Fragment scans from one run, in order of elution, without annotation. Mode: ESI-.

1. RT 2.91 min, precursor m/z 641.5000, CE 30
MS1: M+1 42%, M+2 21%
Ion m/z	norm. int. %
124.0181	2
195.9747	2
197.9688	1
248.9780	2
366.3490	4
435.4860	6
436.4807	5
463.9726	8
464.0029	5
465.9773	6
591.4139	9
605.3057	4
641.5045	100

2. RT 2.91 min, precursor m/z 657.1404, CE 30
Ion m/z	norm. int. %
140.0113	5
545.1492	11
546.1570	24
547.1602	29
562.1505	8
577.1688	20
621.1664	46
657.1414	100

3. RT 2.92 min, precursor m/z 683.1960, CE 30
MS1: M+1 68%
Ion m/z	norm. int. %
476.1758	6
505.1695	11
505.1920	15
519.1618	38
535.1959	12
547.1477	5
547.1653	4
551.2120	6
564.1593	35
579.1642	8
579.1955	8
580.1331	6
623.1669	33
657.1540	15
657.4919	100
683.1934	45

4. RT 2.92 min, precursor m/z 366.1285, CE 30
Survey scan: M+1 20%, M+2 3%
Ion m/z	norm. int. %
42.0026	15
124.0473	100
156.0709	42
214.0426	16
366.1261	21

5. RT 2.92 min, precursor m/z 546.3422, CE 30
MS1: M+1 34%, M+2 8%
Ion m/z	norm. int. %
218.1035	18
229.1934	3
236.1158	9
283.2400	45
327.2329	100
494.3361	4
494.3655	34
496.3648	5
546.3420	11

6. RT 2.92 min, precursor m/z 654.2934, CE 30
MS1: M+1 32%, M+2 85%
Ion m/z	norm. int. %
92.9275	100
130.8929	9
144.8664	4
327.2386	13
385.1921	7
546.3286	4
604.2634	7
604.2896	38
618.1890	42

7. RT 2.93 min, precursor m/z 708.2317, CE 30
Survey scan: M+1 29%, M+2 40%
Ion m/z	norm. int. %
144.8740	6
146.8673	100
156.0656	6
250.0387	6
310.0511	3
620.2425	3
620.2676	24
622.2677	8
622.2944	17
656.2363	36
656.2597	7
658.2427	86
671.4819	3
671.5190	55

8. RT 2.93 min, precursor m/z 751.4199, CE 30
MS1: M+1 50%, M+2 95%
Ion m/z	norm. int. %
715.4470	100
751.4230	34

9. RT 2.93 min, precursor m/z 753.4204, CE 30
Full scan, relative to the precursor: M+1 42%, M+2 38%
Ion m/z	norm. int. %
715.4443	51
717.4450	100
753.4144	53

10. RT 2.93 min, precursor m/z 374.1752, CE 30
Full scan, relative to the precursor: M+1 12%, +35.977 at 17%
Ion m/z	norm. int. %
178.0868	89
226.0874	100

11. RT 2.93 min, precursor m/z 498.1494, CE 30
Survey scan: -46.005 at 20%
Ion m/z	norm. int. %
97.0282	27
112.0436	41
125.0242	76
140.9732	21
179.0525	30
188.0485	53
193.9819	13
195.9659	19
234.0918	100
235.0795	73
246.9768	14
246.9870	28
278.0795	56
301.2267	39
305.0835	16
314.0595	8
354.9791	34
384.0940	44
462.2693	29
462.2919	68
492.3522	20

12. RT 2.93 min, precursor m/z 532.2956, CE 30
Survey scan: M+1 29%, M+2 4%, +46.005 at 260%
Ion m/z	norm. int. %
197.9530	5
224.0621	5
255.2336	86
258.1032	5
471.1625	3
480.3071	100
480.3741	5
481.3003	8
482.3228	12
482.3445	5
494.2304	30
496.2260	47

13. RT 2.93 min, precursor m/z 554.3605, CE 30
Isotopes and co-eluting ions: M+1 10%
Ion m/z	norm. int. %
218.0927	4
218.1051	20
236.1251	11
255.2358	15
279.2383	25
283.2646	50
285.2671	7
329.2476	29
436.2784	9
480.3007	21
480.3122	36
502.3679	100
504.3013	9
504.3646	18

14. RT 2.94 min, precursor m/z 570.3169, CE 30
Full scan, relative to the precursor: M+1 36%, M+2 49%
Ion m/z	norm. int. %
218.1012	6
257.2260	7
301.2162	100
520.3257	33

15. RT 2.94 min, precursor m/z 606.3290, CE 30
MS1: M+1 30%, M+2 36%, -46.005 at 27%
Ion m/z	norm. int. %
301.2143	15
329.2427	8
329.2510	4
331.2627	69
520.3269	15
554.3344	9
556.3373	100

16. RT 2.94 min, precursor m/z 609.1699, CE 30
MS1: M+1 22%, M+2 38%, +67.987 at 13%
Ion m/z	norm. int. %
89.0235	10
179.0565	16
233.0793	6
260.0929	11
292.1727	6
302.2201	11
305.0882	11
305.1071	8
331.2644	9
332.1154	9
332.2613	30
394.1166	13
402.2153	18
413.1364	12
430.1288	13
438.0961	7
483.1620	7
484.1457	100
521.3312	15
527.1485	8
530.1773	20
555.1839	28
556.3288	8
557.3204	6
557.3474	42
559.3748	8
573.2007	16
609.1761	24

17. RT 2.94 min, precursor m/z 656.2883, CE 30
Ion m/z	norm. int. %
92.9290	6
94.9244	100
132.8846	10
140.0109	3
292.0260	11
310.0409	27
604.2886	13
604.4273	10
606.2845	31
606.3113	15
606.4466	5
620.1801	59
620.2702	33
620.3194	7
620.3544	7

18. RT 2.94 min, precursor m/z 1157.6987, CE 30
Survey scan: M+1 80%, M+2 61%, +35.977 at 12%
Ion m/z	norm. int. %
501.2828	4
546.3406	25
596.3372	100
1107.6776	4
1157.6985	21

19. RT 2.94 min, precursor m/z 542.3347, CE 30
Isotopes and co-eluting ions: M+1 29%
Ion m/z	norm. int. %
490.3317	5
492.3470	100

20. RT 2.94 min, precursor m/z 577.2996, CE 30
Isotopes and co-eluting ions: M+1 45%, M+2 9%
Ion m/z	norm. int. %
85.0290	1
113.0259	2
175.0242	1
205.0663	2
215.9263	1
249.0549	4
267.0651	5
283.2371	1
301.2219	1
302.2127	2
302.2212	1
327.2353	9
492.3257	1
492.3463	3
516.1609	3
517.2886	3
527.2929	3
539.2386	8
541.2351	7
577.3002	100

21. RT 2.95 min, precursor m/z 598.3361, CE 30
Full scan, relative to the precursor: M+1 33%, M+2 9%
Ion m/z	norm. int. %
218.1029	14
236.1141	4
283.2422	24
327.2332	100
328.2375	8
329.2428	18
501.2847	5
546.3444	89
548.3528	25

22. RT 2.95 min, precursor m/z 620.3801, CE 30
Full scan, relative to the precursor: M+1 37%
Ion m/z	norm. int. %
59.0145	4
218.1012	7
283.2420	29
327.2332	100
546.3459	92

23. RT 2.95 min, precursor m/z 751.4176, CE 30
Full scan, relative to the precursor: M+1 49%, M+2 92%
Ion m/z	norm. int. %
546.3458	4
715.4430	100
751.4252	33

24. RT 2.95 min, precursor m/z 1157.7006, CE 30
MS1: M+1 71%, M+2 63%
Ion m/z	norm. int. %
501.2834	4
546.3436	17
596.3353	100
715.4332	3
751.4071	7
1157.7083	20

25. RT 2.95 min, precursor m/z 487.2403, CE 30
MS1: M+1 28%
Ion m/z	norm. int. %
74.0258	9
99.0180	3
123.9489	8
127.0161	8
159.0389	9
169.0918	15
186.1226	9
197.0900	89
213.0866	20
214.1144	10
246.9826	14
322.1660	24
326.1674	31
336.1581	4
339.2094	13
339.2294	4
383.1980	100
411.1832	39
411.2065	21
443.2169	74
443.2838	19

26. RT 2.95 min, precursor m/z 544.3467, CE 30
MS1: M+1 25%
Ion m/z	norm. int. %
275.2057	4
492.3461	31
494.3642	100

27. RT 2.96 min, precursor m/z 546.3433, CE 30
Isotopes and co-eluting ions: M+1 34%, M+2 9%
Ion m/z	norm. int. %
218.1026	47
236.1134	14
283.2421	33
327.2333	100
494.3611	38
496.3619	5
546.3456	24

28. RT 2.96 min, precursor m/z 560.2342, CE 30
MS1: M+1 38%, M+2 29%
Ion m/z	norm. int. %
283.2645	13
508.3413	19
522.2618	57
524.2596	100

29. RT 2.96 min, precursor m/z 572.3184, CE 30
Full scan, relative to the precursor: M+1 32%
Ion m/z	norm. int. %
218.1021	9
257.2250	11
301.2184	100
302.2171	6
303.2284	10
520.3204	24
520.3353	10
520.3643	5
522.3340	9
522.3964	5
536.2294	6
536.2910	9

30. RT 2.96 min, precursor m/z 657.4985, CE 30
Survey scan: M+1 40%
Ion m/z	norm. int. %
140.0117	1
657.5010	100

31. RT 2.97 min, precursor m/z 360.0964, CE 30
Ion m/z	norm. int. %
41.9995	25
65.9986	19
84.0210	42
122.0358	20
129.0438	26
133.0441	16
141.0439	78
146.0371	22
147.0199	77
148.0514	75
148.0587	28
157.0389	83
173.0313	30
174.0296	18
184.0497	19
185.0382	12
194.0601	32
199.0688	29
200.0478	64
201.0798	26
203.0478	62
203.0789	36
217.0309	34
220.0774	37
229.0532	41
229.0643	100
246.0885	93
273.0986	23

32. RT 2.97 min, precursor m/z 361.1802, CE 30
Ion m/z	norm. int. %
114.0558	6
129.0546	100
130.0844	17
140.0590	9
141.0489	18
247.0972	12
325.1937	64
325.2124	51

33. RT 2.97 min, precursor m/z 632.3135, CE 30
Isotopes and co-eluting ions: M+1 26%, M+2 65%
Ion m/z	norm. int. %
283.2392	3
327.2331	16
501.2891	5
546.3453	100

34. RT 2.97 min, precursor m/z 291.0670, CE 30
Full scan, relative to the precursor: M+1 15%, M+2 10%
Ion m/z	norm. int. %
46.9986	100
112.0411	82
139.0561	46
142.0152	70

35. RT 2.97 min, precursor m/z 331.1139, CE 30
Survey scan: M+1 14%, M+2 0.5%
Ion m/z	norm. int. %
87.9721	4
133.0440	5
139.0288	6
149.0379	25
154.0542	11
198.0386	14
240.9147	4
258.9217	100

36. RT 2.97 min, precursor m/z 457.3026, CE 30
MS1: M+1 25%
Ion m/z	norm. int. %
327.2348	18
365.1547	9
413.2787	100

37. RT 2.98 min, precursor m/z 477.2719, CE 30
Ion m/z	norm. int. %
78.9600	10
129.1020	4
237.0603	9
286.0829	16
375.2254	29
393.2442	4
433.2266	4
433.2544	16
439.2806	16
447.2591	20
462.2985	100
462.3292	8

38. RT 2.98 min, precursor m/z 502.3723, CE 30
Ion m/z	norm. int. %
133.0428	12
218.1039	15
236.0906	19
277.2059	7
277.2222	7
283.2648	100
283.2961	4
304.2381	24
305.2481	24
464.3026	9
464.3124	38

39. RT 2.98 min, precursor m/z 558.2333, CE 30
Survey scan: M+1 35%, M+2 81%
Ion m/z	norm. int. %
281.2469	4
283.2640	51
508.3431	73
520.2440	6
522.2617	100

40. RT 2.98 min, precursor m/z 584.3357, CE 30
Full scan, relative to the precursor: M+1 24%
Ion m/z	norm. int. %
275.2072	18
277.2141	4
279.2282	9
283.2658	36
307.2639	9
309.2816	45
315.2310	69
315.2543	14
496.3146	12
508.3439	66
508.3810	18
510.3351	48
520.2419	18
522.2446	92
522.2686	30
534.3361	19
534.3582	49
534.3742	28
548.2668	100
548.3033	6

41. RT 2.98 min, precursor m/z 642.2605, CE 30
Ion m/z	norm. int. %
130.8896	8
132.8899	6
140.9723	8
367.3616	16
464.0027	18
465.0023	18
590.4229	20
592.4233	100
592.4689	8
604.2924	16
606.2900	8

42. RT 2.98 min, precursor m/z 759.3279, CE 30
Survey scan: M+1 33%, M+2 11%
Ion m/z	norm. int. %
759.2579	1
759.3290	100
759.4367	2

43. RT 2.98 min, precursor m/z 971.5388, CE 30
Ion m/z	norm. int. %
436.2798	55
462.3040	7
759.3246	19
838.7151	24
971.5474	100

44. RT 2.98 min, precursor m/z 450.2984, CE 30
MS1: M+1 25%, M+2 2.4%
Ion m/z	norm. int. %
78.9633	10
140.0136	52
156.0603	5
156.0729	10
196.0403	100
253.2522	62
389.2470	35
389.2667	6

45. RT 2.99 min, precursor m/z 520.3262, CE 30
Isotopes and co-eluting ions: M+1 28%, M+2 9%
Ion m/z	norm. int. %
72.9980	4
129.0234	3
138.9220	8
142.9745	9
144.9731	5
196.0375	8
197.9732	13
218.1053	29
236.1127	7
257.2168	7
257.2350	14
301.2152	100
462.2812	18
462.3041	48
464.3190	36
466.3233	4
466.3510	18
468.3307	23
520.3242	21

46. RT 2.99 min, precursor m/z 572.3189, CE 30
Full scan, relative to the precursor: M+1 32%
Ion m/z	norm. int. %
218.1020	8
236.1126	4
257.2270	10
301.2186	100
302.2169	5
303.2269	12
520.3283	48
522.3389	17
522.3901	5
536.2294	3

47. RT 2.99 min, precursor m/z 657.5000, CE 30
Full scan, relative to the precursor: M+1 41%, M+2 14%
Ion m/z	norm. int. %
140.0115	1
657.5007	100

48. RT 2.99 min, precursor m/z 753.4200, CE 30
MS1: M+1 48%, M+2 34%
Ion m/z	norm. int. %
657.5039	69
715.4449	46
717.4420	100
753.4205	55

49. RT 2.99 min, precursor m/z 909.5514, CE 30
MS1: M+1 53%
Ion m/z	norm. int. %
715.4559	1
717.4426	1
753.4294	1
909.5511	100

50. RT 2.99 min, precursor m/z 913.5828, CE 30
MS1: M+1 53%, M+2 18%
Ion m/z	norm. int. %
913.5873	100

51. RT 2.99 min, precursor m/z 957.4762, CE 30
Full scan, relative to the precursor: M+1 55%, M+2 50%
Ion m/z	norm. int. %
436.2973	1
903.4828	3
903.5330	1
913.5898	35
921.5134	4
921.5742	4
957.4805	100

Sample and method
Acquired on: ABI Sciex 6600 TripleTOF
Study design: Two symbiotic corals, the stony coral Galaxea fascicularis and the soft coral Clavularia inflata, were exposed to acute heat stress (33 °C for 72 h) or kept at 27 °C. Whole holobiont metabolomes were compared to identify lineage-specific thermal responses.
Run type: pooled QC
Method: HILIC, negative mode
Sample: chromatography: HILIC; ACQUITY UPLC BEH Amide (100 x 2.1mm,1.7um); sample source: holobiont; material: Holobiont
Dataset: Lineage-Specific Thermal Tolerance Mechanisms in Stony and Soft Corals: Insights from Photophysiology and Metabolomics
